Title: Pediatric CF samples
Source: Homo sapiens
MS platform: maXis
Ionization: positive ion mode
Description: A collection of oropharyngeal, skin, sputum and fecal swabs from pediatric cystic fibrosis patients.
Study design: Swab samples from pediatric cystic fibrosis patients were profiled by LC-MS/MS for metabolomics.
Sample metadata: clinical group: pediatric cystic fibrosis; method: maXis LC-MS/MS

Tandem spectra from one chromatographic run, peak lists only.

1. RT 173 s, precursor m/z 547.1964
mzs = [233.073,337.104,338.105,340.126]
intensities = [11.41,100.00,12.65,4.05]

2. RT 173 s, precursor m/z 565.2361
mzs = [181.046,231.095,249.108,251.122,252.128,337.104,338.107,347.130,365.131,366.135]
intensities = [14.54,11.06,13.04,62.89,15.15,63.96,18.91,10.92,100.00,12.77]

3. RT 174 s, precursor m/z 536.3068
mzs = [215.025,217.113,218.113,225.101,299.071,337.102,338.107,339.108,369.176,481.239]
intensities = [4.47,15.66,4.34,4.20,5.75,100.00,19.51,4.89,4.23,4.44]

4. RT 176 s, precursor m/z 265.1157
mzs = [84.041,91.049,92.055,103.049,119.944,120.076,125.097,130.046,179.050,197.009]
intensities = [83.89,100.00,20.41,17.87,7.88,24.84,9.85,42.16,9.50,9.22]

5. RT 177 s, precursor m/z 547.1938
mzs = [204.078,233.069,237.113,287.094,291.003,337.102,338.109]
intensities = [4.71,10.11,4.32,15.27,4.15,100.00,16.39]

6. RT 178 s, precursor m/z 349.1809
mzs = [106.063,110.033,125.055,126.054,139.034,153.052,154.059,185.078,202.012,349.180]
intensities = [26.88,24.90,100.00,13.07,24.32,99.85,72.56,86.52,13.40,37.96]

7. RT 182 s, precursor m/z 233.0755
mzs = [118.060,130.062,143.069,144.072,154.063,156.073,158.092,167.068,168.080,169.080]
intensities = [11.47,36.28,100.00,17.18,7.87,9.41,15.41,12.89,14.21,8.73]

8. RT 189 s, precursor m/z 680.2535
mzs = [337.103,338.106,365.133,366.136]
intensities = [40.23,9.36,100.00,19.49]

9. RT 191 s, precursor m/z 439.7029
mzs = [180.105,186.085,213.117,216.126,285.065,379.672,388.674,412.689,413.184,437.230]
intensities = [10.92,10.68,18.32,11.60,13.20,17.70,20.42,41.53,10.86,100.00]

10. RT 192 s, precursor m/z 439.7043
mzs = [213.119,216.115,233.071,379.675,388.677,403.680,412.688,413.189,421.697,437.234]
intensities = [14.78,19.63,17.91,20.59,51.90,22.36,50.10,53.71,34.03,100.00]

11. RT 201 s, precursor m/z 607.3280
mzs = [173.126,201.121,258.105,267.157,293.133,295.144,325.090,337.095,365.133,605.221]
intensities = [36.30,25.98,9.74,54.59,10.70,11.87,9.84,16.76,100.00,59.91]

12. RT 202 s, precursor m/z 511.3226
mzs = [141.062,153.093,167.065,265.136,267.153,268.159,283.140,287.074,365.134,479.247]
intensities = [5.61,5.68,8.19,16.59,100.00,15.92,5.81,7.15,5.61,7.79]
